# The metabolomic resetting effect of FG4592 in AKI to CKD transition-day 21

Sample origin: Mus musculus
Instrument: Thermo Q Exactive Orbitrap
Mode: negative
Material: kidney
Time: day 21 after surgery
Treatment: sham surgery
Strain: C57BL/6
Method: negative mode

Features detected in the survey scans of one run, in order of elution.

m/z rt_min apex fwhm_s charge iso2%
291.990 11.24 3.1e4 10 - -
150.030 11.24 2.3e4 4 - -
346.170 11.25 1.1e5 3 - -
237.062 11.25 6.1e4 109 - -
210.070 11.25 3.4e4 24 - -
269.088 11.25 2.7e4 21 - -
353.000 11.25 2.6e4 11 - -
241.119 11.25 2.5e4 15 - -
118.015 11.26 3.1e4 38 - -
247.134 11.26 2.3e4 6 - -
124.039 11.26 4.0e5 3 - -
191.034 11.26 2.8e5 717 - -
223.101 11.26 1.9e5 5 1 -
309.993 11.26 1.7e5 15 - -
333.208 11.26 1.3e5 9 - -
119.946 11.26 8.5e4 60 - -
310.990 11.26 7.4e4 12 - -
335.187 11.26 4.2e4 10 - -
210.066 11.26 3.9e4 17 - -
176.034 11.26 3.2e4 49 - -
218.950 11.26 3.0e4 37 - -
181.061 11.26 2.7e4 30 - -
188.092 11.26 2.6e4 3 - -
176.046 11.26 2.4e4 10 - -
201.149 11.26 2.3e4 6 - -
218.963 11.26 2.3e4 4 - -
122.023 11.27 4.6e5 13 - -
256.072 11.27 4.5e5 15 1 -
257.070 11.27 4.2e5 19 - -
135.970 11.27 3.8e5 3 - -
201.906 11.27 6.7e4 55 - -
150.000 11.27 4.2e4 12 - -
356.172 11.27 4.2e4 9 - -
152.045 11.27 3.8e4 26 - -
327.967 11.27 3.7e4 20 - -
393.102 11.27 3.3e4 8 - -
100.039 11.27 3.1e4 11 - -
265.145 11.27 2.9e4 19 - -
208.054 11.27 2.7e4 29 - -
350.861 11.27 2.6e4 5 - -
329.153 11.27 2.2e4 8 - -
166.025 11.27 2.2e4 3 - -
306.998 11.28 4.2e4 12 - -
202.072 11.28 2.8e4 5 - -
160.975 11.28 2.5e4 10 - -
253.145 11.28 2.5e4 20 - -
269.132 11.29 3.4e4 3 - -
149.988 11.29 2.5e4 5 - -
145.061 11.29 2.2e4 5 - -
430.977 11.30 4.4e4 20 - -
334.996 11.30 4.3e4 24 - -
422.259 11.30 3.1e4 3 - -
179.045 11.30 2.5e4 25 - -
174.886 11.30 2.5e4 12 - -
117.918 11.30 2.3e4 4 - -
116.933 11.30 2.2e4 5 - -
599.256 11.31 2.6e5 4 2 -
256.077 11.31 2.2e5 17 - -
332.208 11.31 8.3e4 3 - -
245.044 11.31 4.8e4 12 - -
119.024 11.31 2.9e4 51 - -
168.029 11.31 2.4e4 14 - -
197.045 11.31 2.3e4 9 - -
322.180 11.31 1.2e5 4 - -
349.199 11.31 1.1e5 3 - -
256.192 11.31 5.8e4 3 - -
163.014 11.31 3.9e4 64 - -
152.071 11.31 3.9e4 17 - -
324.177 11.31 3.8e4 2 - -
127.002 11.31 3.8e4 17 - -
145.998 11.31 2.8e4 13 - -
228.990 11.31 2.6e4 29 - -
137.966 11.31 2.4e4 21 - -
257.819 11.31 2.4e4 3 - -
211.082 11.32 2.4e4 7 - -
135.970 11.33 4.1e5 3 - -
124.039 11.33 3.2e5 4 - -
434.259 11.33 8.5e4 5 - -
191.056 11.33 7.3e4 232 - -
189.041 11.33 3.3e4 28 - -
162.981 11.33 3.2e4 29 - -
132.055 11.33 2.7e4 28 - -
122.035 11.33 2.3e4 5 - -
136.998 11.34 4.3e5 15 - -
146.965 11.34 4.1e5 58 - -
118.898 11.34 1.4e5 61 - -
125.899 11.34 5.3e4 9 - -
238.913 11.34 3.9e4 26 - -
250.018 11.34 2.9e4 10 - -
153.066 11.34 2.6e4 9 - -
283.192 11.34 2.6e4 5 - -
766.540 11.35 2.7e4 23 - -
178.993 11.35 2.5e4 5 - -
359.048 11.35 2.5e4 3 - -
195.066 11.35 2.3e4 3 - -
124.039 11.36 3.2e5 4 - -
290.140 11.36 4.2e4 5 - -
275.097 11.36 3.4e4 8 - -
199.133 11.36 2.3e4 15 - -
198.113 11.36 2.2e4 3 - -
93.008 11.37 7.8e4 99 - -
198.077 11.37 3.0e4 15 - -
176.046 11.37 2.4e4 4 - -
223.101 11.38 3.1e5 4 1 -
120.895 11.38 5.2e4 33 - -
568.363 11.38 2.5e4 12 - -
99.044 11.38 2.4e4 6 - -
338.090 11.39 1.5e5 4 - -
333.023 11.39 1.0e5 5 - -
321.099 11.39 6.4e4 4 - -
202.051 11.39 4.8e4 3 - -
134.888 11.39 4.2e4 7 - -
157.013 11.39 3.1e4 82 - -
152.885 11.40 7.6e4 42 - -
135.011 11.40 3.2e4 11 - -
115.058 11.40 2.4e4 10 - -
135.970 11.42 3.8e5 9 - -
628.258 11.42 7.6e4 4 - -
541.165 11.42 4.6e4 3 - -
337.090 11.42 3.3e4 8 - -
141.054 11.42 3.0e4 17 - -
188.035 11.42 2.6e4 9 - -
118.964 11.43 4.5e4 7 - -
124.998 11.43 4.2e4 6 - -
438.217 11.43 2.5e4 5 - -
187.108 11.43 2.4e4 10 - -
127.075 11.43 2.4e4 10 - -
166.025 11.43 2.3e4 8 - -
197.807 11.46 1.7e5 9 - -
215.165 11.46 1.3e5 8 - -
294.832 11.46 8.7e4 9 - -
173.828 11.46 5.6e4 6 - -
305.097 11.46 5.0e4 11 - -
311.187 11.46 4.5e4 3 - -
194.896 11.46 4.2e4 16 - -
161.081 11.46 3.8e4 18 - -
474.039 11.46 3.1e4 8 - -
118.015 11.46 3.1e4 19 - -
184.097 11.46 3.0e4 19 - -
401.131 11.46 2.9e4 8 - -
194.067 11.46 2.8e4 21 - -
362.201 11.46 2.6e4 7 - -
183.102 11.46 2.5e4 21 - -
196.895 11.47 8.4e4 6 - -
422.259 11.47 6.2e4 5 - -
162.838 11.47 2.8e4 5 - -
127.896 11.47 2.5e4 14 - -
621.250 11.47 4.7e5 5 2 -
695.313 11.47 9.3e4 2 - -
376.217 11.47 7.8e4 5 - -
125.899 11.47 5.4e4 15 - -
149.564 11.47 4.5e4 3 - -
120.065 11.47 2.6e4 9 - -
713.323 11.48 2.6e5 3 1 -
397.227 11.48 1.9e5 6 1 -
859.381 11.48 8.9e4 3 - -
113.925 11.48 4.4e4 20 - -
163.050 11.48 4.0e4 22 - -
241.119 11.48 3.7e4 9 - -
255.823 11.48 3.3e4 5 - -
613.252 11.48 3.3e4 3 - -
96.959 11.48 3.1e4 9 - -
242.078 11.48 2.9e4 21 - -
285.208 11.48 2.8e4 11 - -
379.235 11.48 2.4e4 11 - -
187.133 11.48 2.3e4 7 - -
434.259 11.50 1.9e5 4 - -
424.238 11.50 6.3e4 4 - -
257.820 11.50 4.7e4 6 - -
406.091 11.50 3.3e4 7 - -
159.055 11.50 3.2e4 28 - -
118.050 11.51 3.3e5 34 - -
467.142 11.51 2.4e5 3 1 -
195.810 11.51 1.5e5 8 - -
217.854 11.51 1.3e5 8 - -
147.065 11.51 1.1e5 56 - -
323.223 11.51 9.8e4 10 - -
199.804 11.51 8.8e4 8 - -
196.910 11.51 8.7e4 10 - -
282.099 11.51 8.1e4 5 - -
190.014 11.51 7.1e4 62 - -
88.002 11.51 5.7e4 47 - -
238.072 11.51 4.3e4 4 - -
283.103 11.51 4.0e4 12 - -
213.025 11.51 3.7e4 9 - -
218.852 11.51 3.7e4 6 - -
187.051 11.51 3.4e4 29 - -
241.181 11.51 3.3e4 15 - -
257.176 11.51 3.0e4 7 - -
419.212 11.51 2.9e4 10 - -
283.192 11.51 2.5e4 8 - -
269.046 11.53 4.6e5 4 1 -
126.030 11.53 1.5e5 562 - -
165.055 11.53 1.4e5 20 - -
448.220 11.53 1.1e5 4 - -
171.065 11.53 6.8e4 178 - -
352.980 11.53 6.5e4 6 - -
152.001 11.53 3.1e4 15 - -
705.299 11.53 3.0e4 5 - -
229.144 11.53 2.9e4 6 - -
